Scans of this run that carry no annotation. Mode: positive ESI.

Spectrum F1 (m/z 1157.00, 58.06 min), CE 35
1113.026 | 1000; 1040.953 | 389; 848.164 | 281; 1059.531 | 260; 893.831 | 253; 1079.312 | 251
1083.072 | 247; 504.848 | 197; 1069.643 | 131; 654.616 | 125; 773.270 | 123; 876.636 | 100
898.778 | 89; 1021.159 | 81; 1114.353 | 63

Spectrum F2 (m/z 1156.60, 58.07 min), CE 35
987.948 | 1000; 1131.742 | 952; 712.724 | 559; 1126.787 | 530; 842.614 | 367; 1142.140 | 335
1127.923 | 303

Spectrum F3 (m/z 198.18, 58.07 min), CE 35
96.887 | 1000; 180.158 | 560; 83.003 | 490; 93.075 | 454; 69.037 | 429; 124.949 | 313
124.142 | 267; 120.922 | 242; 114.007 | 236; 110.885 | 204; 95.036 | 187; 135.169 | 176
72.088 | 147; 84.980 | 134; 98.064 | 106; 70.892 | 99; 138.975 | 88; 162.831 | 86
139.993 | 69; 77.049 | 62; 79.008 | 57; 138.029 | 56; 152.894 | 56; 105.035 | 54
110.078 | 49; 142.048 | 48; 88.048 | 45; 156.096 | 42

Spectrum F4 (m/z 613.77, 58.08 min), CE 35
578.542 | 1000; 605.450 | 890; 595.581 | 833; 561.203 | 733; 452.151 | 696; 594.818 | 601
339.340 | 483; 468.299 | 452; 395.158 | 387; 516.094 | 349; 573.111 | 331; 567.303 | 290
563.799 | 273; 552.027 | 250; 557.743 | 235; 596.301 | 194; 414.997 | 177; 320.994 | 177
351.134 | 161; 479.026 | 139; 533.692 | 137; 450.414 | 127; 546.117 | 119; 387.398 | 108
326.033 | 86

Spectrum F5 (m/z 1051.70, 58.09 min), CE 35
886.207 | 1000; 783.393 | 388; 1033.649 | 217; 589.707 | 213

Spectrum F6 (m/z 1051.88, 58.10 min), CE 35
1020.239 | 1000; 1007.179 | 821; 898.716 | 327; 969.650 | 318; 772.777 | 202

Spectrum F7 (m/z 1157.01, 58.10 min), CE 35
1133.303 | 1000; 1098.028 | 181; 1123.478 | 146; 686.473 | 124; 973.063 | 101; 1139.309 | 93
812.724 | 41

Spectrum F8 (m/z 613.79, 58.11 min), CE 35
595.310 | 1000; 592.427 | 980; 522.342 | 821; 578.123 | 802; 537.298 | 668; 573.427 | 665
567.548 | 664; 561.263 | 534; 469.309 | 504; 584.868 | 468; 596.127 | 463; 590.960 | 365
468.292 | 363; 548.110 | 345; 586.041 | 240; 456.944 | 234; 329.338 | 215; 597.521 | 214
365.346 | 177; 579.016 | 165; 515.286 | 148; 510.228 | 105; 576.904 | 99; 479.310 | 99
558.989 | 90; 349.104 | 71

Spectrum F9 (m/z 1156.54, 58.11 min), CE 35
1141.491 | 1000; 1078.405 | 801; 1121.039 | 591; 840.880 | 520; 742.736 | 503; 1096.041 | 428
1025.598 | 310; 439.536 | 296; 353.146 | 203; 679.097 | 197; 550.067 | 180; 1142.562 | 134
960.559 | 116; 650.058 | 80

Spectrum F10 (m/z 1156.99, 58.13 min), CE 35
1131.586 | 1000; 1111.489 | 798; 1105.626 | 418; 597.589 | 340; 548.094 | 280; 842.881 | 271
1038.770 | 267; 1084.245 | 266; 1084.878 | 251; 1123.432 | 224; 875.553 | 217; 1050.368 | 209
1134.975 | 207; 577.095 | 203; 556.339 | 183; 1102.932 | 156; 1094.642 | 135; 461.795 | 121

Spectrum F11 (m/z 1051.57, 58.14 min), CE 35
987.928 | 1000; 741.129 | 710; 1033.627 | 475; 863.550 | 475

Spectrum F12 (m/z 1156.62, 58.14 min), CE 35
1119.334 | 1000; 1134.231 | 644; 1031.748 | 430; 1025.347 | 227; 1137.742 | 193; 1100.025 | 155
1001.721 | 150; 841.328 | 136; 1007.923 | 132; 1011.294 | 85; 1114.066 | 51

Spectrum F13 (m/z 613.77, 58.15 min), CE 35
595.244 | 1000; 596.195 | 397; 593.328 | 326; 577.295 | 250; 526.678 | 193; 539.405 | 187
433.462 | 182; 250.958 | 174; 355.351 | 174; 455.368 | 162; 578.012 | 151; 406.184 | 148
510.984 | 124; 399.252 | 114; 289.199 | 103; 550.804 | 82; 201.175 | 73; 580.494 | 62
349.284 | 61; 469.750 | 61

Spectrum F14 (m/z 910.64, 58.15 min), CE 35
837.758 | 1000; 771.481 | 999; 891.477 | 933; 883.190 | 607; 798.141 | 387; 877.005 | 319
675.647 | 215; 782.614 | 195; 870.469 | 185; 871.237 | 179; 392.130 | 141; 820.505 | 137
711.814 | 130; 822.730 | 111; 799.232 | 81; 594.294 | 71; 432.890 | 62; 731.294 | 52
643.411 | 47; 840.795 | 47

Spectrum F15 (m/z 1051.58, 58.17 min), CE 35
855.058 | 1000; 1033.287 | 635; 897.328 | 126

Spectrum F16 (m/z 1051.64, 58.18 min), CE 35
368.421 | 1000; 339.665 | 745

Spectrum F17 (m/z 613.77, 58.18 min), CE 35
594.656 | 1000; 567.521 | 745; 427.429 | 672; 199.157 | 659; 454.231 | 544; 595.834 | 514
503.927 | 513; 339.351 | 487; 525.787 | 396; 473.366 | 350; 424.177 | 326; 541.942 | 296
575.030 | 295; 549.116 | 293; 305.238 | 293; 563.998 | 264; 495.077 | 236; 387.883 | 209
477.531 | 207; 316.176 | 164; 582.932 | 164

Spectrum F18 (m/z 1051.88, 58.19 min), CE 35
707.499 | 1000; 558.721 | 743

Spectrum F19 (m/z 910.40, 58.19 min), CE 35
806.774 | 1000; 725.288 | 308; 731.471 | 269; 683.915 | 239; 812.128 | 161; 860.507 | 107
884.222 | 85; 802.669 | 82; 902.305 | 77; 892.298 | 58; 895.308 | 53; 828.040 | 49

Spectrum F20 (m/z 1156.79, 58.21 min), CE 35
1084.756 | 1000; 1075.013 | 872; 749.588 | 821; 654.578 | 435; 957.758 | 398; 472.552 | 171
706.135 | 73

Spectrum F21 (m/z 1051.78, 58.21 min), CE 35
1020.355 | 1000; 969.748 | 988; 1015.476 | 501; 910.451 | 458; 642.372 | 362; 576.409 | 340
378.729 | 299; 1005.955 | 133

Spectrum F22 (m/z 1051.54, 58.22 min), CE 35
859.347 | 1000; 1007.752 | 326; 1008.399 | 263; 767.326 | 227; 1009.617 | 169; 854.900 | 161
1015.384 | 157; 602.957 | 145; 1033.568 | 127; 403.491 | 82

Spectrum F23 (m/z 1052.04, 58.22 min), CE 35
908.144 | 1000; 737.495 | 583; 971.646 | 517; 848.676 | 477; 950.293 | 371; 977.975 | 334
627.417 | 238; 840.524 | 107; 1031.189 | 105; 429.422 | 105; 685.132 | 62

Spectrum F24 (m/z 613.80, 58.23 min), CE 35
596.224 | 1000; 594.975 | 847; 293.120 | 644; 329.299 | 556; 307.161 | 441; 470.555 | 297
507.483 | 229; 473.653 | 208; 357.168 | 184; 569.366 | 151; 460.522 | 136

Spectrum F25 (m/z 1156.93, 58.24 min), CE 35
1097.212 | 1000; 943.005 | 894; 991.909 | 686; 1130.987 | 497; 979.340 | 345; 1084.776 | 207
1094.988 | 128; 583.596 | 69; 990.855 | 68; 1057.390 | 50

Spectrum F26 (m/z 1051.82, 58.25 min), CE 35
1025.799 | 1000; 862.334 | 211; 734.838 | 167; 963.925 | 139; 997.527 | 94; 728.087 | 69

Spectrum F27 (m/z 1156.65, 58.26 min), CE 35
1056.050 | 1000; 1111.849 | 606; 843.842 | 457; 378.429 | 441; 1058.266 | 323; 1003.847 | 224
868.577 | 221

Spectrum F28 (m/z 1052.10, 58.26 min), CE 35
928.017 | 1000; 1040.592 | 763; 1026.749 | 475; 1007.445 | 197; 616.287 | 196; 840.694 | 182
583.262 | 166; 491.737 | 120; 1027.628 | 95; 1024.891 | 90; 714.735 | 78; 864.591 | 61

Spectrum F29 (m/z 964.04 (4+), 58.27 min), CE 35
1207.555 | 1000; 1137.673 | 538; 934.104 | 346; 1871.580 | 330; 1036.989 | 270; 919.664 | 235
1925.075 | 197; 1379.308 | 169; 1151.764 | 161; 1195.538 | 153; 1983.936 | 151; 1973.509 | 139
985.535 | 136; 934.927 | 130; 1052.266 | 121; 1105.545 | 118; 1875.603 | 112; 1095.172 | 109
1851.618 | 107; 1938.025 | 100; 984.823 | 99; 1070.067 | 99; 1028.892 | 97; 946.468 | 86
1245.763 | 85; 898.934 | 83; 1909.875 | 82; 1948.076 | 78; 904.484 | 78; 1988.632 | 77
895.167 | 77; 382.459 | 75; 899.861 | 72; 920.556 | 71; 911.054 | 71; 900.550 | 70

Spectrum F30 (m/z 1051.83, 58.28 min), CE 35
1032.720 | 1000; 975.680 | 907; 857.573 | 429; 745.223 | 251; 1034.885 | 123

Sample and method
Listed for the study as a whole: food metagenome, blank sample
Instrument: LTQ-FT (Thermo Fisher Scientific)
This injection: food: Yogurt; organism: food metagenome
Project: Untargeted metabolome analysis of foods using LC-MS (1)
